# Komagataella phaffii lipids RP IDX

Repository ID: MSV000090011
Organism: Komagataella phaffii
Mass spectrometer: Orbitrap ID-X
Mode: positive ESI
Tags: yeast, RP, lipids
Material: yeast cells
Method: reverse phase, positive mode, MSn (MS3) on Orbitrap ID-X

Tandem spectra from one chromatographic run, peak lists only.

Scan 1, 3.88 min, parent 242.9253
(107.0900 100)
(221.9260 30)
(174.9270 27)
(137.0760 23)
(202.0240 22)
(159.0221 16)
(177.9430 14)
(196.0930 13)
(97.0900 12)
(83.9940 12)
(186.9540 11)
(160.0190 10)
(178.9711 10)

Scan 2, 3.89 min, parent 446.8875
(242.8941 100)
(107.0000 37)
(175.0110 31)
(361.0730 17)
(288.7970 14)
(369.0930 12)
(243.9140 12)
(91.0310 12)
(243.2550 11)
(224.9641 11)
(72.9520 10)
(338.8780 8)
(85.0610 8)
(148.9570 7)

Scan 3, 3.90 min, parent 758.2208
(281.0420 100)
(503.1440 64)
(429.1550 49)
(415.0700 30)
(340.9490 28)
(690.6920 25)
(621.7330 20)
(265.0240 14)
(689.7240 13)
(248.9840 13)
(741.4190 13)
(498.7900 11)
(327.1291 11)
(415.4891 10)

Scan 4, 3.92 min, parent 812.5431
(183.9980 100)
(778.5591 11)
(216.9930 8)
(518.2181 7)
(628.2991 6)
(794.8000 5)
(454.5210 5)
(541.1561 5)
(794.3830 4)

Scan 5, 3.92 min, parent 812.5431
(794.6430 100)
(778.6420 69)
(744.6920 25)
(676.8180 18)
(766.6260 17)
(676.3460 8)
(777.9510 7)
(776.5000 6)
(608.5930 5)
(524.8180 5)
(686.5460 5)
(745.0820 4)
(795.5081 4)
(736.6921 4)

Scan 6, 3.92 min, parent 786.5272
(184.0000 100)
(378.8560 15)
(310.9330 8)
(740.4080 8)
(752.8940 7)
(752.1250 7)
(750.4460 7)
(636.7410 6)
(601.8090 5)
(446.8331 5)
(476.3230 5)
(650.8360 5)
(533.3541 4)
(565.8820 4)

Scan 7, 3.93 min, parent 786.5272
(768.5380 100)
(718.8390 65)
(752.5500 37)
(650.7740 37)
(514.8651 34)
(446.8651 25)
(582.7631 22)
(719.9050 19)
(718.0680 14)
(340.8860 13)
(650.3470 12)
(740.8141 11)
(701.9070 11)
(768.9030 11)

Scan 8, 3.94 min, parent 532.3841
(515.4131 100)
(403.3600 34)
(418.0110 26)
(320.9890 25)
(133.0520 25)
(174.9960 17)
(365.3650 15)
(164.9800 11)
(402.8690 11)
(396.8351 9)
(220.9790 8)
(209.0200 8)
(233.1060 7)
(311.0590 6)

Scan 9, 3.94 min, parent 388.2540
(129.0650 100)
(371.0780 44)
(371.4410 41)
(89.0781 28)
(304.7890 15)
(259.3030 14)
(133.1460 13)
(300.9820 13)
(328.7990 12)
(147.0500 11)
(283.1340 11)
(101.0170 10)
(251.9360 10)
(269.1490 9)

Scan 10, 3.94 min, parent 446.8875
(242.8600 100)
(174.9950 41)
(89.1001 24)
(227.2270 14)
(104.9340 13)
(164.8900 13)
(106.9460 13)
(311.1440 13)
(177.1681 12)
(80.9360 12)
(401.1750 11)
(318.3160 10)
(412.1510 10)
(366.2020 10)

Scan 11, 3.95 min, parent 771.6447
(725.8030 100)
(635.8030 75)
(244.1020 50)
(487.4500 44)
(753.6060 36)
(402.6900 26)
(592.3320 26)
(567.5030 24)
(386.0150 23)
(514.8390 22)
(703.3230 21)
(567.0210 19)
(499.8451 19)
(595.5320 19)

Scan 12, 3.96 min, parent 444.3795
(315.1700 100)
(427.3310 93)
(444.3841 51)
(269.1010 28)
(308.9100 25)
(133.0420 23)
(165.0740 17)
(399.3511 17)
(111.1221 15)
(287.3481 15)
(129.0940 15)
(90.9310 14)
(85.0710 10)
(428.4271 9)

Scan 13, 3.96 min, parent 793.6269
(250.0790 100)
(221.2180 69)
(266.1050 39)
(206.1851 20)
(408.3621 15)
(362.2560 12)
(406.1610 10)
(251.1390 6)
(150.1300 5)
(406.7020 5)
(667.5010 4)
(164.0230 4)
(94.0330 4)

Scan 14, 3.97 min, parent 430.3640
(226.9870 100)
(158.8920 52)
(90.9450 29)
(254.1981 12)
(209.2601 12)
(228.0720 11)
(246.0411 9)
(81.0781 7)
(226.1601 7)
(163.0000 5)
(370.3480 5)
(95.1220 4)
(317.1100 4)

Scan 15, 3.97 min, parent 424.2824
(237.1240 100)
(266.1300 42)
(97.0041 25)
(422.2710 20)
(221.9820 10)
(239.1840 6)
(220.9250 5)

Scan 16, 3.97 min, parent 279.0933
(222.9660 100)
(149.0110 97)
(195.1190 75)
(251.0530 63)
(233.1311 48)
(219.1050 30)
(80.9881 25)
(167.1470 19)
(87.0451 17)
(261.0100 13)
(159.1910 10)
(204.0060 10)
(200.9230 9)
(176.9890 9)

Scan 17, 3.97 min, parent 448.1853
(355.0960 100)
(370.9760 43)
(371.2810 25)
(284.9910 22)
(91.0000 19)
(186.9600 8)
(158.9651 8)
(281.0000 6)
(227.8090 6)
(242.8010 6)
(395.2840 5)
(226.8610 5)
(354.7650 5)

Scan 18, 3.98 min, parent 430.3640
(226.9514 100)
(158.9641 16)
(384.8566 7)
(313.7277 7)
(163.0627 7)
(323.0216 6)
(193.9848 6)
(201.0443 5)

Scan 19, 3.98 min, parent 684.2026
(429.0710 100)
(341.0800 33)
(299.0090 27)
(358.8180 24)
(149.0200 22)
(355.1480 20)
(569.5130 14)
(295.0831 13)
(109.9990 10)
(284.9190 10)
(280.9390 9)
(528.0610 9)
(133.1011 9)
(358.2420 8)

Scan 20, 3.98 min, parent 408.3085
(250.1830 100)
(221.1631 64)
(80.9861 39)
(266.0760 32)
(391.3300 30)
(406.3760 17)
(195.1150 15)
(206.1951 14)
(362.3770 12)
(94.0290 12)
(89.1130 11)
(133.1060 9)
(178.1561 9)
(150.0300 8)

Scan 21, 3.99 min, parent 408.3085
(221.1749 100)
(250.1777 73)
(81.0184 32)
(266.1726 31)
(391.3417 30)
(362.3029 12)
(195.1226 9)
(406.2926 8)
(206.1515 8)
(220.1672 7)
(222.1828 6)
(94.0263 6)
(192.1358 5)
(178.1202 5)

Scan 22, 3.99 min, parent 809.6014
(809.6100 100)
(424.3550 79)
(237.1320 75)
(266.0811 37)
(183.9830 16)
(422.4010 14)
(236.2730 13)
(615.0100 13)
(110.0550 11)
(628.1340 10)
(423.8260 10)
(626.9830 9)
(224.1480 8)
(389.6690 7)

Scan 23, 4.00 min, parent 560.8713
(288.9380 100)
(220.8620 33)
(493.0741 15)
(357.0630 11)
(403.3651 7)
(425.2050 5)
(90.9531 5)
(431.1140 5)

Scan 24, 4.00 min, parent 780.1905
(727.2020 100)
(733.9600 20)
(579.0390 15)
(395.1291 14)
(711.1440 13)
(504.8091 13)
(371.1810 10)
(712.1450 10)
(734.7650 10)
(711.6801 8)
(433.2770 8)
(757.3281 7)
(694.7220 5)
(643.7510 5)

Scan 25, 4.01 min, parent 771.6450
(95.1010 100)
(209.1721 92)
(163.1500 79)
(173.0560 75)
(131.1100 53)
(228.1830 41)
(97.0410 38)
(107.1240 38)
(148.9250 29)
(175.1621 27)
(147.0440 25)
(109.1330 24)
(226.2050 24)
(111.0060 23)

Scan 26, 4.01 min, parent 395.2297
(377.4041 100)
(125.0470 67)
(185.0400 46)
(174.8160 38)
(258.9820 32)
(122.8460 24)
(335.9060 23)
(163.0370 23)
(334.9920 20)
(327.9280 16)

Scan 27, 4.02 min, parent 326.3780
(183.1260 100)
(224.0030 66)
(99.9930 22)
(247.2580 21)
(120.8480 19)
(225.0800 19)
(174.8900 17)
(152.9680 16)
(320.9611 15)
(106.8760 14)
(222.9420 13)
(309.1150 12)

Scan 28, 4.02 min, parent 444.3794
(315.2390 100)
(427.3031 44)
(89.1150 40)
(209.1000 38)
(90.8590 21)
(269.0590 16)
(132.9620 15)
(316.0060 14)
(376.7830 12)
(162.9120 12)
(85.0341 10)
(277.0130 9)
(232.9290 9)
(262.8790 9)

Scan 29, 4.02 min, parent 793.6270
(250.1900 100)
(221.1790 76)
(406.4820 35)
(266.1251 27)
(220.2000 15)
(408.2000 15)
(362.3141 12)
(206.2550 9)
(222.1950 9)
(192.1900 8)
(250.8620 4)
(265.8060 4)

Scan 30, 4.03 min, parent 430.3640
(227.0250 100)
(158.8671 39)
(90.9620 23)
(294.9471 12)
(362.9711 9)
(316.8520 6)
(151.9871 6)
(229.2060 4)

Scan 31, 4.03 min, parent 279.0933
(149.0300 100)
(223.0671 92)
(219.0671 64)
(250.9240 44)
(195.2310 30)
(80.8951 23)
(142.9360 13)
(90.9890 12)
(128.9400 11)
(117.0360 10)
(167.2100 8)
(171.9611 7)
(97.0750 7)
(238.0140 6)

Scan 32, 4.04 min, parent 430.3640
(226.9513 100)
(158.9638 11)
(376.3074 7)
(148.9518 6)
(200.2283 6)
(337.7934 6)
(262.0588 6)
(90.9765 6)
(126.8810 6)
(386.8304 6)

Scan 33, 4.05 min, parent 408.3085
(250.2010 100)
(221.1920 80)
(266.1620 38)
(80.9500 37)
(178.1680 17)
(93.9650 16)
(192.1400 13)
(164.0601 11)
(406.4320 10)
(150.0560 10)
(220.1560 8)
(136.1340 7)
(248.0531 7)
(362.1501 6)

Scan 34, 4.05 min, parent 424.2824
(237.1140 100)
(239.0520 23)
(96.8820 22)
(266.1360 22)
(220.9211 18)
(288.8201 17)
(222.1100 14)
(422.2930 9)
(236.8140 7)
(310.1100 6)
(90.9380 4)
(123.9490 4)

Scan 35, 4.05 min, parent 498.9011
(226.9230 100)
(158.9891 21)
(90.9940 18)
(316.8780 7)
(294.8331 7)
(133.0200 4)

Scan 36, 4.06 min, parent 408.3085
(221.1747 100)
(250.1773 70)
(266.1723 34)
(81.0182 26)
(406.2925 11)
(362.3026 10)
(220.1667 7)
(206.1511 6)
(248.1618 6)
(147.1080 5)
(391.3408 5)
(178.1198 5)
(192.1358 5)
(195.1227 5)

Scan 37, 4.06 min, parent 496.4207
(283.2110 100)
(133.0360 10)
(375.3100 9)
(373.1970 6)
(90.9890 6)
(390.7340 5)
(247.0251 5)
(369.2920 4)
(381.7120 4)

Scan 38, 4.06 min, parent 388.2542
(129.0170 100)
(371.2831 50)
(111.0490 49)
(89.0050 32)
(146.8910 32)
(133.0350 28)
(259.1120 21)
(101.1110 21)
(177.0580 17)
(70.9871 14)
(237.9681 7)
(121.8520 7)
(252.7820 6)
(195.0980 5)

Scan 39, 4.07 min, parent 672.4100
(655.4111 100)
(604.7720 28)
(551.3231 25)
(536.7780 18)
(637.4050 9)
(373.2450 8)
(459.2691 8)
(626.8771 7)
(655.9401 5)
(353.3070 4)

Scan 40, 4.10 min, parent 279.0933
(222.8920 100)
(251.0011 64)
(200.8751 46)
(149.0180 36)
(218.9281 19)
(86.9070 14)
(224.1340 14)
(167.0650 12)
(219.2650 10)
(77.0670 9)
(195.9080 7)
(171.0660 7)
(173.0670 5)
(58.9790 4)

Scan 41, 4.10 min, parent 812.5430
(794.6301 100)
(778.6121 53)
(744.8160 16)
(766.4760 13)
(776.6510 11)
(779.0350 8)
(676.8870 6)
(795.1380 5)
(794.2100 5)

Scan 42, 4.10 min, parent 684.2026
(429.0941 100)
(358.9820 61)
(355.2000 55)
(340.9510 22)
(221.2010 18)
(543.9460 13)
(358.4170 12)
(552.8391 11)
(616.1260 11)
(667.4670 10)
(419.0870 9)
(225.1230 9)
(89.1220 9)
(166.8450 8)

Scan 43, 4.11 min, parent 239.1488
(133.0310 100)
(195.0640 33)
(90.9200 28)
(180.9481 19)
(165.1060 10)
(170.9170 9)

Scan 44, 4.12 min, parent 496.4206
(479.3550 100)
(283.1780 34)
(428.8241 14)
(375.1841 12)
(450.6710 8)
(480.1210 7)
(177.0451 6)

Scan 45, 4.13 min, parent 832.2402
(354.9450 100)
(419.0010 18)
(223.1890 18)
(299.0370 17)
(424.8480 15)
(280.8830 14)
(120.8890 12)
(628.5860 12)
(500.6770 12)
(362.0810 12)
(281.2430 11)
(221.2480 11)
(815.3100 11)
(310.1500 10)

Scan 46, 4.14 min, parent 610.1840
(355.0270 100)
(377.2590 25)
(496.5380 23)
(570.7210 23)
(358.9370 20)
(557.4811 20)
(415.7210 13)
(341.1790 12)
(220.9420 12)
(355.4001 8)
(354.7160 5)

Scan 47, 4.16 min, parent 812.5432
(794.6130 100)
(778.6300 36)
(676.7240 19)
(744.7081 15)
(766.7580 14)
(795.4171 10)
(776.4870 10)
(796.0580 5)
(780.9410 4)
(608.7460 4)

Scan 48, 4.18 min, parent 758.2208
(281.0161 100)
(503.1520 90)
(429.1420 38)
(621.8370 23)
(340.9930 18)
(414.8790 17)
(265.0491 16)
(622.2970 11)
(690.7960 8)
(689.7620 8)
(688.4901 7)
(327.1570 7)
(355.0990 6)
(725.8190 6)

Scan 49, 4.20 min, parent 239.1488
(89.1110 100)
(133.0510 84)
(90.9651 30)
(161.0480 25)
(180.9181 18)
(134.9330 13)
(152.9250 11)
(207.2120 9)
(177.0280 9)
(203.0660 9)
(87.0921 9)
(163.1170 8)
(169.1810 8)
(175.0030 7)

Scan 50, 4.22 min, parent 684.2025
(429.1350 100)
(359.1451 51)
(340.9331 31)
(354.9450 25)
(149.0600 19)
(221.0440 16)
(479.9200 15)
(298.8170 14)
(225.0160 14)
(355.3081 12)
(90.0161 8)
(91.0090 7)
(357.9130 7)
(223.2270 7)

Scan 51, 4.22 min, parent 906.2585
(429.0450 100)
(355.0701 36)
(341.0320 22)
(281.0030 19)
(341.7280 15)
(848.8410 13)
(325.0481 13)
(829.4070 13)
(820.7330 9)
(838.8440 8)
(341.3480 7)
(429.5030 7)
(582.5660 7)
(776.5820 6)

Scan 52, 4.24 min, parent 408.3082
(250.1430 100)
(81.0160 52)
(221.2211 52)
(206.1350 18)
(94.0951 17)
(266.1541 17)
(248.2340 13)
(178.0820 13)
(192.1370 9)
(149.9990 9)
(164.1360 8)
(391.2730 7)
(195.1290 6)
(136.0750 6)

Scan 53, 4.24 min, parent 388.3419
(129.0150 100)
(111.0820 79)
(147.0370 40)
(371.2010 26)
(240.9710 20)
(89.0460 20)
(133.0940 14)
(100.9930 13)
(252.8010 8)
(259.0810 8)
(282.9530 6)
(294.2520 5)
(113.0390 5)

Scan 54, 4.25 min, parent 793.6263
(221.1620 100)
(250.2280 60)
(266.1680 37)
(362.3150 22)
(164.0401 11)
(504.8621 7)
(288.9441 6)
(385.8460 6)
(526.3130 6)
(251.1090 5)
(178.1370 5)
(386.2020 5)
(408.3831 5)
(206.1320 4)

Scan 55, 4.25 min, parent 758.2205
(281.0560 100)
(503.2190 83)
(429.0811 38)
(340.9140 26)
(355.0490 22)
(429.5040 16)
(690.5730 14)
(415.0490 12)
(326.8630 9)
(689.6230 9)
(498.7480 9)
(740.7531 8)
(267.1311 8)
(711.5240 8)

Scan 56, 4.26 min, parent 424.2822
(237.0730 100)
(97.0011 22)
(266.2300 21)
(222.1951 13)
(220.8800 9)
(239.0570 8)
(289.0030 6)
(133.0330 5)

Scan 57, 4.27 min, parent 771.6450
(175.1180 100)
(228.1270 57)
(109.0620 57)
(209.0090 47)
(95.0820 45)
(107.1240 43)
(135.0870 35)
(181.0800 32)
(133.1551 30)
(145.0620 28)
(163.0210 28)
(131.0030 27)
(93.0130 26)
(121.1050 25)

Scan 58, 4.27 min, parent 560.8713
(288.8651 100)
(356.8430 11)
(543.2790 9)
(357.1910 8)
(220.9131 7)
(482.7691 6)
(424.8550 5)
(243.0580 4)
(117.0251 4)

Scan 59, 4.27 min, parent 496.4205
(283.0840 100)
(133.1110 24)
(89.0051 22)
(195.0900 13)
(461.1671 7)
(178.9070 7)
(176.2170 5)
(271.0880 5)
(283.9201 5)
(371.0900 4)
(264.8670 4)

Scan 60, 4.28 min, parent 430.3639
(226.9180 100)
(158.8850 67)
(90.8990 36)
(316.8460 10)
(294.8710 6)
(181.0370 5)
(193.2490 4)
(97.9541 4)
(163.1461 4)
(149.0281 4)

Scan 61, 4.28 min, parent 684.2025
(429.1251 100)
(340.9810 39)
(355.1080 29)
(548.8360 7)
(324.9081 7)
(429.8890 6)
(616.8290 6)
(359.0591 5)
(529.1700 5)
(546.0331 4)

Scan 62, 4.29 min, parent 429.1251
(72.9601 100)
(149.0820 55)
(341.0531 49)
(324.9001 43)
(208.9810 16)
(206.8621 15)
(325.3210 14)
(90.9970 10)
(285.2910 8)
(147.0921 7)
(359.4230 5)
(280.7950 5)

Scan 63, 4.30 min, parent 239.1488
(89.0380 100)
(133.1540 37)
(151.1370 27)
(178.9200 8)
(112.8441 8)
(84.9990 7)
(221.1140 7)
(221.9610 7)
(72.9340 7)
(136.8770 6)
(82.9900 6)
(177.1980 5)
(129.8650 5)
(126.8840 4)

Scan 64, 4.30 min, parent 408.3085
(250.1310 100)
(221.1371 83)
(80.9850 42)
(266.1730 18)
(164.0890 16)
(206.0950 15)
(94.0051 14)
(362.3240 13)
(178.0560 12)
(192.1561 10)
(150.1190 8)
(220.1020 8)
(136.1060 4)
(122.0720 4)

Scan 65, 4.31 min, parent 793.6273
(250.1351 100)
(221.1761 95)
(266.1820 45)
(220.1991 20)
(362.3710 14)
(250.7890 10)
(408.2300 8)
(150.1151 8)
(206.0301 5)
(265.8741 5)
(222.0860 5)
(163.8180 5)

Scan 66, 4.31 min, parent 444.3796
(315.1140 100)
(427.4871 48)
(269.3370 21)
(177.0981 20)
(89.0150 11)
(294.0141 8)
(85.0530 7)
(297.1870 7)
(427.1610 6)
(132.0030 6)
(277.0590 6)
(397.8430 6)
(376.8650 5)
(101.0420 5)

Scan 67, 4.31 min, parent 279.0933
(223.1151 100)
(167.0460 95)
(250.9570 92)
(200.9300 45)
(219.1000 40)
(164.9680 36)
(149.0000 33)
(232.9651 31)
(194.9210 24)
(178.1671 20)
(221.2550 19)
(80.9720 18)
(109.0050 15)
(135.1651 15)

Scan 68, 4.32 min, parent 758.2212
(281.0190 100)
(503.1340 48)
(429.0260 44)
(341.0930 42)
(741.4340 22)
(415.0420 20)
(355.0100 20)
(248.8800 19)
(265.0390 15)
(299.0670 10)
(429.4020 10)
(689.7720 10)
(324.9021 10)
(622.3320 9)

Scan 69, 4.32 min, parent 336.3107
(150.9890 100)
(89.0351 41)
(200.9771 14)
(290.7810 8)
(278.8750 7)
(301.3480 7)
(141.0670 6)
(133.0090 6)
(290.0760 6)
(213.2210 6)
(318.3050 6)
(59.9280 6)
(202.1970 5)
(258.7720 5)

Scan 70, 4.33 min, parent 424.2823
(237.1570 100)
(266.2440 25)
(96.9040 24)
(222.1350 17)
(220.9060 7)
(239.1630 6)
(236.8410 5)
(407.2650 5)
(289.1700 5)
(288.8120 5)
(110.1120 5)
(194.2290 5)
(265.9211 4)
(89.0780 4)

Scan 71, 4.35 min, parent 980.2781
(429.0875 100)
(147.1014 86)
(147.1068 70)
(355.0677 64)
(302.1287 55)
(350.1221 54)
(594.7751 53)
(447.8387 53)
(203.9019 51)
(299.0619 50)
(227.1592 47)
(147.1131 45)
(229.2857 45)
(110.0755 39)

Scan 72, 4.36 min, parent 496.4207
(283.1351 100)
(133.0700 34)
(479.4110 27)
(105.0270 20)
(292.7570 13)
(332.9420 12)
(450.8010 12)
(479.0610 10)
(223.0110 8)
(314.8170 8)
(327.1310 7)
(239.2180 5)
(216.8780 5)
(177.2020 5)

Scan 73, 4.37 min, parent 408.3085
(250.2480 100)
(221.1260 70)
(80.9520 40)
(206.1690 22)
(266.3130 22)
(93.9790 19)
(150.1131 18)
(122.0011 12)
(195.1490 10)
(178.1801 9)
(150.9970 8)
(220.1890 7)
(221.9210 6)
(391.2870 6)

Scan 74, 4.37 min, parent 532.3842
(515.5490 100)
(403.2950 56)
(164.9900 36)
(133.0310 35)
(463.7061 22)
(515.2150 21)
(329.2670 19)
(191.2170 18)
(464.7400 16)
(328.9240 15)
(402.8830 14)
(341.3860 14)
(312.9960 13)
(504.8871 12)

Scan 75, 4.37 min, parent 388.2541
(128.9950 100)
(146.9230 66)
(259.0880 46)
(89.0680 42)
(133.1430 37)
(110.9260 30)
(371.2110 27)
(353.2281 13)
(177.2311 10)
(70.9070 10)
(304.2810 9)
(145.9030 8)
(72.9940 8)
(266.7691 6)

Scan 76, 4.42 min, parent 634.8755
(226.9890 100)
(362.8410 49)
(430.6810 17)
(294.8490 13)
(158.9960 11)
(357.8961 8)
(316.7411 8)
(561.4400 6)
(319.2331 6)
(360.2350 6)
(291.1260 5)
(542.9290 4)

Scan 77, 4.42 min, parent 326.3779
(183.0441 100)
(206.0880 33)
(165.1200 26)
(290.1900 22)
(179.2120 16)
(97.0140 14)
(234.2200 13)
(100.0110 13)
(149.0440 12)
(135.0210 9)
(89.0040 9)
(299.0000 8)
(291.3380 8)
(70.9771 7)

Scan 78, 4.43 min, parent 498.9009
(226.9471 100)
(159.0301 26)
(90.9680 18)
(295.0170 11)
(362.9470 10)
(105.1120 6)
(481.3240 5)

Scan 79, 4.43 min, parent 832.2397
(355.0160 100)
(220.8010 17)
(503.3091 15)
(280.9491 14)
(424.9060 13)
(341.1360 12)
(514.8610 10)
(298.9191 10)
(355.9270 9)
(344.8550 8)
(285.1080 8)
(269.0720 8)
(428.9940 7)
(674.4530 7)

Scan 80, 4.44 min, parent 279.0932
(223.1130 100)
(251.0630 95)
(148.8900 86)
(201.0610 69)
(219.1160 56)
(81.0150 31)
(233.0750 24)
(165.1121 23)
(167.1320 22)
(95.0920 18)
(87.0940 14)
(180.9580 14)
(220.2120 13)
(220.9150 12)

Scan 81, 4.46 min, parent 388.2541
(129.0510 100)
(147.0060 49)
(371.1720 47)
(133.0570 30)
(111.0381 25)
(258.9931 24)
(101.0630 22)
(89.0820 12)
(241.0280 11)
(85.0630 7)
(273.8450 7)
(176.8870 6)
(87.0291 5)

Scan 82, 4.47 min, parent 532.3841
(515.4060 100)
(277.2810 60)
(89.0200 36)
(132.9900 35)
(328.7340 26)
(191.1471 21)
(176.9730 18)
(265.2490 16)
(279.8860 15)
(368.0941 14)
(210.9741 14)
(516.4020 11)
(389.6790 10)
(409.2730 10)

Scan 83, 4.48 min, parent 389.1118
(222.9940 100)
(304.8880 19)
(130.0820 17)
(82.9290 15)
(149.1420 14)
(147.0580 13)
(175.1530 11)
(328.8720 11)
(224.8630 10)
(111.1390 10)
(132.8830 8)
(148.1730 7)
(298.9270 5)

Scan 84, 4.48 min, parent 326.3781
(326.3751 100)
(183.0740 39)
(186.2160 34)
(309.1770 22)
(280.2190 11)
(250.9791 8)
(197.1730 6)
(258.9330 6)
(281.1310 6)
(215.1311 5)
(279.9100 5)
(309.9361 4)
(229.0460 4)
(274.3220 4)

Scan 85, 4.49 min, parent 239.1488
(89.0990 100)
(133.0290 100)
(118.9180 17)
(220.9020 12)
(177.1040 11)
(114.9960 10)
(167.0730 10)
(123.0250 6)
(139.0380 6)
(138.0350 5)
(58.9600 5)

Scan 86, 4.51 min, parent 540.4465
(327.1780 100)
(315.2990 19)
(89.0870 16)
(105.0930 15)
(278.8560 13)
(419.1380 10)
(404.8781 10)
(283.3250 8)
(132.9320 8)
(412.6820 8)
(299.2410 7)
(314.9910 6)
(295.1410 6)
(459.3780 6)

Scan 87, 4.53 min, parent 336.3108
(151.0110 100)
(148.0540 15)
(210.0410 13)
(319.2850 12)
(89.0340 11)
(317.9390 9)
(107.0720 9)
(80.9760 7)
(218.9410 7)
(149.0420 6)
(273.0961 5)
(159.0950 5)

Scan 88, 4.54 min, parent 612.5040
(595.4850 100)
(133.0310 69)
(392.1131 39)
(297.3260 38)
(357.3040 37)
(280.8611 35)
(89.0690 31)
(355.2930 25)
(356.9390 22)
(350.7671 21)
(418.9280 20)
(175.0141 20)
(463.5040 19)
(295.2650 19)

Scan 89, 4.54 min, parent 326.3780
(326.3751 100)
(186.2060 56)
(183.1090 41)
(309.1570 29)
(280.8680 8)
(214.9580 7)
(251.0150 6)
(266.1620 6)
(308.2671 6)
(291.1380 5)
(284.7890 5)
(279.9431 5)
(228.9680 4)
(229.2840 3)

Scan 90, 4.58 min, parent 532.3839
(515.2610 100)
(403.2080 61)
(397.0730 22)
(494.8081 19)
(176.9380 17)
(276.9700 16)
(464.8720 16)
(515.6860 15)
(329.1270 13)
(165.0261 12)
(133.0710 11)
(261.0240 9)
(294.8870 9)
(403.9100 9)

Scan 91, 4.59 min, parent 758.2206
(281.0740 100)
(503.0771 56)
(429.0140 29)
(689.7420 22)
(415.1580 13)
(340.9740 13)
(220.9720 13)
(355.0591 12)
(711.8080 11)
(298.9440 10)
(429.4930 10)
(690.6771 9)
(691.0730 9)
(740.4871 7)
